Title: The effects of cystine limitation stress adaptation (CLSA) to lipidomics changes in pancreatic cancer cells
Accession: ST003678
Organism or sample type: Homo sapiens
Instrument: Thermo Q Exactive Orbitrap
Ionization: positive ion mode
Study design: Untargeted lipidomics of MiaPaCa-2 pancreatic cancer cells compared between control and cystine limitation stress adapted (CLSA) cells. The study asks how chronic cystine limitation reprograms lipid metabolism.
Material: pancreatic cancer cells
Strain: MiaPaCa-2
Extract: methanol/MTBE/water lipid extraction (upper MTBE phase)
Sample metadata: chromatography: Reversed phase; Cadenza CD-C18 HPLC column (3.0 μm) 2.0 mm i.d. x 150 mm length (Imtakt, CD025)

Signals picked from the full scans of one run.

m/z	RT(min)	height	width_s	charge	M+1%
209.154	1.98	9.7e5	13	-	-
179.107	1.98	9.7e5	22	-	-
346.186	1.98	8.7e5	26	-	-
169.122	1.98	8.5e5	13	-	-
141.091	1.98	8.1e5	29	-	-
228.160	1.98	7.4e5	20	-	-
242.175	1.98	6.8e5	25	-	-
284.222	1.98	5.2e5	38	-	-
326.254	2.03	5.0e6	13	-	-
330.228	2.03	3.7e6	33	1	23
358.259	2.03	3.4e6	41	1	21
302.233	2.03	3.4e6	23	-	-
360.238	2.03	3.4e6	39	-	-
284.186	2.03	3.1e6	13	-	-
260.186	2.03	3.0e6	20	-	-
318.228	2.03	2.9e6	29	-	-
332.243	2.03	2.8e6	32	1	21
244.191	2.03	2.7e6	20	-	-
304.212	2.03	2.7e6	30	-	-
228.196	2.03	2.5e6	13	-	-
320.207	2.03	2.3e6	57	-	-
372.275	2.03	2.3e6	33	-	-
314.232	2.03	2.2e6	23	-	-
334.222	2.03	2.2e6	58	-	-
215.176	2.03	2.1e6	16	-	-
406.244	2.03	1.8e6	26	-	-
364.233	2.03	1.8e6	60	-	-
306.228	2.03	1.8e6	20	-	-
308.207	2.03	1.7e6	13	-	-
358.223	2.03	1.6e6	20	-	-
402.249	2.03	1.6e6	30	-	-
207.159	2.03	1.5e6	16	-	-
243.159	2.03	1.5e6	20	-	-
292.212	2.03	1.5e6	13	-	-
386.254	2.03	1.5e6	42	-	-
264.181	2.03	1.4e6	22	-	-
370.259	2.03	1.4e6	32	-	-
334.259	2.03	1.3e6	25	-	-
348.274	2.03	1.3e6	25	-	-
271.154	2.03	1.2e6	28	-	-
304.248	2.03	1.2e6	39	-	-
232.191	2.03	1.1e6	23	-	-
280.176	2.03	1.1e6	16	-	-
322.222	2.03	1.0e6	29	-	-
318.264	2.03	9.6e5	50	-	-
220.154	2.03	9.6e5	13	-	-
348.326	2.03	9.4e5	32	-	-
237.148	2.03	9.2e5	20	-	-
283.117	2.03	9.0e5	20	-	-
197.154	2.03	8.9e5	35	-	-
398.254	2.03	8.1e5	10	-	-
370.222	2.03	7.8e5	20	-	-
392.301	2.03	7.5e5	29	-	-
368.264	2.03	7.5e5	10	-	-
442.317	2.03	7.2e5	25	-	-
194.118	2.03	7.1e5	25	-	-
338.217	2.03	6.1e5	25	-	-
432.238	2.09	5.2e6	16	1	34
340.248	2.09	5.1e6	13	-	-
163.075	2.09	4.4e6	13	-	-
446.254	2.09	4.3e6	13	-	-
387.180	2.09	4.2e6	13	-	-
460.270	2.09	4.2e6	16	1	23
474.285	2.09	3.9e6	13	-	-
421.317	2.09	3.8e6	16	-	-
256.154	2.09	3.4e6	16	-	-
298.201	2.09	2.8e6	13	-	-
360.274	2.09	2.7e6	39	-	-
420.202	2.09	2.5e6	13	-	-
374.290	2.09	2.4e6	29	-	-
374.254	2.09	2.4e6	59	-	-
442.338	2.09	2.2e6	10	-	-
342.264	2.09	2.1e6	30	-	-
312.217	2.09	2.1e6	16	-	-
288.254	2.09	2.0e6	16	-	-
326.233	2.09	1.7e6	16	-	-
271.190	2.09	1.3e6	20	-	-
384.275	2.09	1.0e6	35	-	-
444.332	2.09	9.9e5	25	-	-
358.186	2.09	9.8e5	20	-	-
215.164	2.09	8.3e5	23	-	-
384.311	2.09	8.2e5	35	-	-
364.269	2.09	8.0e5	37	-	-
378.285	2.09	7.2e5	22	-	-
253.180	2.09	7.2e5	23	-	-
207.174	2.14	5.8e6	13	-	-
435.333	2.14	5.6e6	16	-	-
449.349	2.14	5.5e6	16	-	-
260.222	2.14	4.6e6	20	-	-
258.137	2.14	3.8e6	13	-	-
344.316	2.14	3.3e6	16	-	-
302.269	2.14	2.7e6	13	-	-
356.280	2.14	2.6e6	30	-	-
390.285	2.14	2.3e6	35	-	-
386.290	2.14	2.3e6	20	-	-
316.285	2.14	2.0e6	16	-	-
223.096	2.14	1.9e6	29	-	-
414.321	2.14	1.8e6	23	-	-
327.008	2.14	1.8e6	20	-	-
192.138	2.14	1.8e6	178	-	-
